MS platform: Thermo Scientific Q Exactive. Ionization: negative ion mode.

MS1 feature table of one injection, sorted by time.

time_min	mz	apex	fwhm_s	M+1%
16.43	272.924	5.2e4	52	-
16.43	139.040	1.3e4	11	-
16.44	121.014	4.8e4	11	-
16.44	410.868	2.5e4	44	-
16.44	558.813	1.4e4	5	-
16.44	265.148	1.2e4	15	-
16.44	235.974	1.1e4	3	-
16.45	88.998	5.3e4	17	-
16.45	154.940	4.9e4	15	-
16.45	498.846	1.9e4	38	-
16.45	158.989	1.7e4	105	-
16.45	184.986	1.5e4	23	-
16.45	272.915	1.4e4	22	-
16.45	417.323	1.4e4	12	-
16.45	113.036	1.3e4	12	-
16.45	125.061	1.3e4	12	-
16.45	193.108	1.2e4	10	-
16.45	74.988	1.1e4	7	-
16.46	179.884	1.9e4	56	-
16.46	179.976	1.2e4	19	-
16.47	122.025	4.0e4	7	-
16.47	196.983	1.6e4	31	-
16.47	436.864	1.5e4	20	-
16.48	434.839	1.7e4	39	-
16.48	134.025	1.4e4	23	-
16.49	150.056	1.4e4	6	-
16.49	116.888	1.0e4	12	-
16.50	279.913	1.0e4	4	-
16.51	256.910	2.7e4	46	-
16.51	199.947	1.6e4	35	-
16.51	158.090	1.6e4	25	-
16.51	106.024	1.2e4	11	-
16.52	223.082	1.3e4	15	-
16.53	187.134	1.4e4	5	-
16.53	220.996	1.3e4	5	-
16.53	153.092	1.2e4	10	-
16.53	101.006	9.5e3	7	-
16.54	338.917	1.9e4	47	-
16.54	156.895	1.6e4	23	-
16.54	216.854	1.4e4	20	-
16.55	294.831	1.5e4	17	-
16.56	123.045	1.3e4	16	-
16.56	129.031	1.2e4	9	-
16.56	82.041	1.1e4	2	-
16.57	141.071	5.6e4	22	-
16.57	374.847	5.3e4	52	-
16.57	113.036	1.4e4	12	-
16.58	155.064	4.8e4	16	-
16.58	189.077	1.3e4	10	-
16.58	97.976	1.3e4	7	-
16.59	198.899	1.9e4	59	-
16.59	74.033	1.6e4	59	-
16.59	337.041	1.4e4	17	-
16.59	418.836	1.3e4	17	-
16.59	169.123	1.2e4	3	-
16.60	334.839	2.0e4	60	-
16.60	183.066	1.7e4	15	-
16.60	108.022	1.4e4	27	-
16.60	254.904	1.3e4	4	-
16.60	178.961	1.1e4	4	-
16.60	97.959	1.0e4	4	-
16.61	89.051	4.9e4	22	-
16.61	340.877	1.7e4	10	-
16.61	134.025	1.4e4	4	-
16.61	302.957	1.3e4	10	-
16.61	195.034	1.2e4	6	-
16.63	164.035	1.3e4	14	-
16.64	349.912	1.5e4	6	-
16.64	173.045	1.2e4	11	-
16.64	181.087	1.1e4	6	-
16.65	163.040	1.6e4	10	-
16.66	122.025	3.6e4	11	-
16.66	121.021	1.5e4	6	-
16.66	109.029	1.4e4	11	-
16.66	215.093	1.2e4	2	-
16.66	276.941	1.1e4	4	-
16.66	132.030	1.0e4	8	-
16.67	125.900	1.9e4	6	-
16.67	194.082	1.4e4	7	-
16.67	418.854	1.3e4	9	-
16.70	88.998	4.8e4	23	-
16.70	120.987	2.2e4	109	-
16.70	144.045	1.6e4	108	-
16.71	139.015	1.4e4	27	-
16.71	120.057	1.4e4	6	-
16.72	155.064	1.8e4	4	-
16.72	174.873	1.6e4	109	-
16.72	129.039	1.4e4	11	-
16.72	415.018	1.4e4	12	-
16.72	139.040	1.4e4	11	-
16.72	256.896	1.2e4	6	-
16.72	272.915	1.2e4	5	-
16.72	74.988	1.1e4	5	-
16.73	155.035	1.7e4	7	-
16.73	159.015	1.2e4	8	-
16.73	141.030	1.2e4	4	-
16.73	79.957	1.1e4	6	-
16.73	98.975	1.0e4	14	-
16.74	193.108	1.5e4	9	-
16.74	179.976	1.3e4	6	-
16.74	189.077	1.2e4	4	-
16.75	252.915	3.0e4	39	-
16.76	153.031	1.7e4	6	-
16.76	187.134	1.3e4	4	-
16.76	135.031	1.1e4	5	-
16.77	116.074	1.3e4	5	-
16.77	151.051	1.2e4	21	-
16.78	170.082	1.5e4	21	-
16.78	125.900	1.4e4	7	-
16.79	163.040	1.6e4	103	-
16.79	332.899	1.6e4	58	-
16.79	196.983	1.2e4	25	-
16.79	313.004	9.4e3	4	-
16.80	348.903	2.3e4	53	-
16.80	96.980	1.6e4	4	-
16.80	164.035	1.3e4	12	-
16.81	141.071	3.2e4	10	-
16.81	450.948	1.7e4	65	-
16.81	123.989	1.7e4	21	-
16.81	123.045	1.3e4	8	-
16.81	180.952	1.3e4	4	-
16.82	107.025	2.1e4	15	-
16.82	144.075	1.3e4	9	-
16.83	136.052	1.6e4	21	-
16.83	110.976	1.3e4	11	-
16.83	277.924	1.2e4	12	-
16.83	220.996	1.2e4	6	-
16.83	121.041	1.2e4	6	-
16.83	135.031	1.1e4	7	-
16.84	148.052	1.9e4	12	-
16.84	120.057	1.8e4	13	-
16.84	169.051	1.5e4	17	-
16.84	258.921	1.4e4	14	-
16.84	197.118	1.3e4	6	-
16.84	80.917	1.1e4	9	-
16.85	274.907	1.2e4	10	-
16.86	122.025	4.4e4	18	-
16.86	152.986	1.9e4	121	-
16.86	276.932	1.7e4	39	-
16.86	314.888	1.6e4	28	-
16.86	228.005	1.5e4	11	-
16.86	181.087	1.4e4	7	-
16.86	418.836	1.3e4	6	-
16.86	355.902	9.7e3	8	-
16.87	175.021	1.6e4	112	-
16.87	265.148	1.4e4	18	-
16.87	500.829	9.9e3	10	-
16.88	78.967	2.8e4	24	-
16.88	288.950	2.0e4	85	-
16.89	276.870	1.8e4	46	-
16.89	458.846	1.3e4	23	-
16.89	121.021	1.3e4	4	-
16.89	223.082	1.2e4	7	-
16.89	171.020	1.2e4	14	-
16.89	300.870	1.1e4	9	-
16.90	372.883	1.7e4	92	-
16.90	125.061	1.4e4	24	-
16.90	139.040	1.3e4	6	-
16.90	196.807	1.1e4	9	-
16.91	338.917	1.2e4	4	-
16.92	149.047	2.7e4	48	-
16.92	160.893	1.5e4	7	-
16.92	145.052	1.3e4	9	-
16.92	220.179	1.2e4	4	-
16.92	189.077	1.2e4	14	-
16.92	178.962	9.8e3	6	-
16.93	197.082	1.7e4	42	-
16.93	123.009	1.6e4	41	-
16.93	137.987	1.6e4	63	-
16.93	155.035	1.3e4	23	-
16.93	194.082	1.2e4	7	-
16.93	276.941	1.1e4	4	-
16.93	256.896	1.1e4	5	-
16.94	141.071	5.9e4	4	-
16.94	155.064	4.7e4	4	-
16.94	89.052	4.2e4	4	-
16.94	105.046	2.2e4	28	-
16.94	134.036	2.0e4	22	-
16.94	83.050	2.0e4	43	-
16.94	129.031	1.5e4	44	-
16.94	150.056	1.2e4	15	-
16.94	228.205	1.2e4	15	-
16.95	436.864	1.2e4	6	-
16.96	134.025	1.6e4	21	-
16.97	349.912	1.7e4	22	-
16.97	183.066	1.5e4	20	-
16.97	153.056	1.3e4	15	-
16.97	129.039	1.2e4	9	-
16.97	132.030	1.1e4	12	-
16.98	141.030	1.3e4	13	-
16.99	88.998	4.4e4	7	-
16.99	246.981	1.4e4	9	-
16.99	178.962	1.4e4	5	-
16.99	300.870	1.3e4	50	-
16.99	109.029	1.2e4	12	-
16.99	187.134	1.2e4	18	-
17.00	194.820	3.1e4	8	-
17.00	197.903	1.5e4	7	-
17.00	302.892	1.2e4	5	-
17.00	226.951	1.0e4	4	-
17.01	400.869	1.1e4	4	-
17.01	197.118	1.1e4	12	-
17.02	143.991	2.5e4	86	-
17.02	237.951	1.7e4	80	-
17.02	173.045	1.2e4	7	-
17.03	96.980	1.7e4	19	-
17.03	175.061	1.4e4	4	-
17.04	154.941	5.4e4	8	-
17.04	213.964	1.7e4	61	-
17.05	160.893	1.6e4	16	-
17.05	139.051	1.5e4	17	-
17.05	178.984	1.2e4	6	-
17.05	220.900	1.1e4	7	-
17.06	194.993	3.4e4	56	-
17.06	94.005	1.9e4	57	-
17.06	108.021	1.5e4	6	-
17.06	169.051	1.3e4	7	-
17.06	164.035	1.3e4	2	-
17.06	374.873	1.2e4	5	-
17.06	100.040	1.2e4	5	-
17.06	338.870	1.0e4	5	-
17.06	140.047	1.0e4	4	-
17.06	106.024	9.7e3	7	-
17.07	155.064	5.2e4	5	-
17.07	284.920	2.5e4	83	-
17.07	172.098	1.3e4	4	-
17.07	216.854	1.1e4	6	-
17.07	232.902	9.4e3	5	-
17.08	146.966	5.7e4	60	-
17.08	144.075	1.2e4	6	-
17.09	282.958	4.0e4	76	-
17.09	122.025	3.5e4	2	-
17.09	274.887	2.0e4	74	-
17.09	228.005	1.4e4	6	-
17.09	218.942	1.1e4	7	-
17.10	117.001	1.5e4	53	-
17.10	187.061	1.3e4	14	-
17.10	318.877	1.1e4	4	-
17.10	75.029	1.0e4	5	-
17.11	163.076	1.7e4	38	-
17.11	240.947	1.3e4	10	-
17.11	153.092	1.2e4	9	-
17.11	173.045	1.1e4	5	-
17.12	237.953	1.8e4	48	-
17.12	123.989	1.8e4	24	-
17.12	176.895	1.6e4	57	-
17.12	121.021	1.6e4	13	-
17.12	223.028	1.3e4	17	-
17.12	141.030	1.2e4	11	-
17.13	220.900	1.1e4	3	-
17.15	301.906	1.3e4	11	-
17.15	129.039	1.1e4	9	-
17.15	150.056	1.1e4	3	-
17.16	125.900	1.7e4	16	-
17.16	196.951	1.2e4	8	-
17.16	228.205	1.2e4	9	-
17.16	224.916	1.2e4	9	-
17.16	196.807	1.1e4	9	-
17.17	194.819	3.4e4	49	-
17.17	121.041	1.5e4	16	-
17.17	97.066	1.3e4	18	-
17.18	134.036	2.2e4	24	-
17.18	120.057	2.2e4	32	-
17.18	108.021	1.8e4	15	-
17.18	194.082	1.5e4	4	-
17.18	140.047	1.3e4	5	-
17.18	458.846	1.1e4	10	-
17.19	157.976	2.4e4	53	-
17.19	378.887	1.5e4	4	-
17.19	338.989	1.5e4	7	-
17.19	294.831	1.4e4	28	-
17.20	122.025	3.9e4	6	-
17.20	139.015	1.3e4	15	-
17.20	171.020	1.3e4	9	-
17.20	197.903	1.0e4	4	-
17.21	254.921	2.6e4	11	-
17.21	232.925	2.1e4	64	-
17.21	313.004	1.3e4	4	-
17.21	265.148	1.1e4	7	-
17.21	174.962	1.1e4	4	-
17.22	98.975	1.4e4	23	-
17.22	146.046	1.3e4	11	-
17.22	183.066	1.2e4	11	-
17.22	417.323	1.1e4	4	-
17.22	116.888	1.1e4	9	-
17.22	197.118	1.0e4	6	-
17.23	313.931	3.7e4	73	-
17.23	167.987	1.2e4	5	-
17.23	246.981	1.2e4	9	-
17.23	93.973	1.2e4	5	-
17.24	247.990	1.8e4	99	-
17.24	428.838	1.8e4	55	-
17.24	161.914	1.5e4	40	-
17.24	199.947	1.5e4	18	-
17.24	151.051	1.4e4	7	-
17.24	220.900	1.2e4	12	-
17.24	340.924	9.5e3	5	-
17.25	141.071	5.2e4	9	-
17.25	78.982	5.2e4	9	-
17.25	155.064	3.9e4	7	-
17.25	89.052	3.1e4	7	-
17.25	107.025	2.7e4	12	-
17.25	145.052	1.9e4	9	-
17.25	192.955	1.5e4	29	-
17.25	134.025	1.3e4	11	-
17.25	138.067	1.2e4	5	-
17.25	132.030	1.2e4	5	-
17.25	220.996	1.2e4	5	-
17.26	154.940	5.7e4	14	-
17.26	159.009	1.3e4	4	-
17.26	101.006	1.1e4	7	-
17.26	218.942	1.0e4	4	-
17.27	159.894	1.6e4	26	-
17.28	135.031	1.2e4	23	-
17.29	478.828	1.6e4	28	-
17.29	228.005	1.2e4	13	-
17.29	228.205	1.2e4	4	-
17.29	116.969	1.1e4	23	-
17.29	125.061	1.1e4	5	-
17.30	122.025	3.7e4	8	-
17.30	149.047	2.4e4	7	-
17.30	119.058	2.3e4	83	-
17.31	346.056	1.4e4	18	-
17.31	178.963	1.4e4	7	-
17.31	338.989	1.4e4	7	-
17.31	121.021	1.1e4	6	-
17.32	136.052	2.9e4	10	-
17.32	95.985	2.1e4	109	-
17.32	480.828	1.6e4	42	-
17.32	276.941	1.3e4	7	-
17.32	144.075	1.2e4	10	-
17.32	186.104	1.0e4	5	-
17.33	88.998	4.9e4	9	-
17.33	177.903	2.1e4	71	-
17.33	155.035	1.4e4	9	-
17.33	108.022	1.3e4	6	-
17.33	415.018	1.1e4	4	-
17.35	136.892	1.7e4	54	-
17.35	349.912	1.4e4	21	-
17.35	197.082	1.4e4	9	-
17.35	156.895	1.4e4	21	-
17.35	232.902	1.2e4	8	-
17.36	155.063	5.8e4	18	-
17.36	127.997	1.9e4	74	-
17.36	354.873	1.2e4	8	-
17.37	125.900	1.5e4	10	-
17.37	213.077	1.0e4	6	-
17.38	123.045	1.6e4	30	-
17.38	258.921	1.0e4	5	-
17.39	194.819	2.9e4	8	-
17.39	120.987	2.2e4	18	-
17.39	173.045	1.5e4	9	-
17.39	139.040	1.4e4	12	-
17.39	228.205	1.1e4	6	-
17.39	132.030	1.1e4	8	-
17.39	205.072	9.1e3	2	-
17.40	167.987	1.2e4	6	-
17.40	153.056	1.1e4	4	-
17.40	340.924	1.1e4	7	-
17.41	175.061	1.4e4	12	-
17.41	172.098	1.1e4	4	-
17.42	129.039	1.3e4	12	-
17.42	196.983	1.2e4	15	-
17.43	145.052	1.7e4	7	-
17.43	137.987	1.6e4	26	-
17.43	130.041	1.5e4	9	-
17.43	75.029	1.0e4	5	-
17.44	193.108	1.6e4	58	-
17.44	246.981	1.3e4	10	-
17.44	201.077	1.2e4	7	-
17.44	220.996	1.1e4	7	-
17.45	169.051	1.5e4	48	-
17.46	88.998	4.7e4	9	-
17.46	102.028	1.8e4	63	-
17.46	139.051	1.4e4	13	-
17.46	164.035	1.2e4	7	-
17.47	194.819	2.6e4	12	-
17.47	118.976	2.2e4	12	-
17.47	276.870	1.4e4	12	-
17.47	417.322	1.2e4	7	-
17.47	116.074	1.1e4	11	-
17.48	170.082	1.4e4	34	-
17.48	150.056	1.3e4	7	-
17.48	182.989	1.2e4	5	-
17.48	192.955	1.2e4	5	-
17.49	154.940	4.5e4	4	-
17.49	223.028	1.4e4	26	-
17.49	416.829	1.4e4	38	-
17.49	160.893	1.3e4	16	-
17.49	199.947	1.2e4	4	-
17.50	153.092	1.4e4	14	-
17.50	205.072	1.4e4	8	-
17.50	259.925	1.4e4	28	-
17.50	532.841	1.4e4	10	-
17.50	337.041	1.3e4	5	-
17.51	74.033	1.5e4	24	-
17.51	94.005	1.5e4	14	-
17.51	108.021	1.5e4	10	-
17.51	178.961	1.3e4	20	-
17.51	151.051	1.2e4	16	-
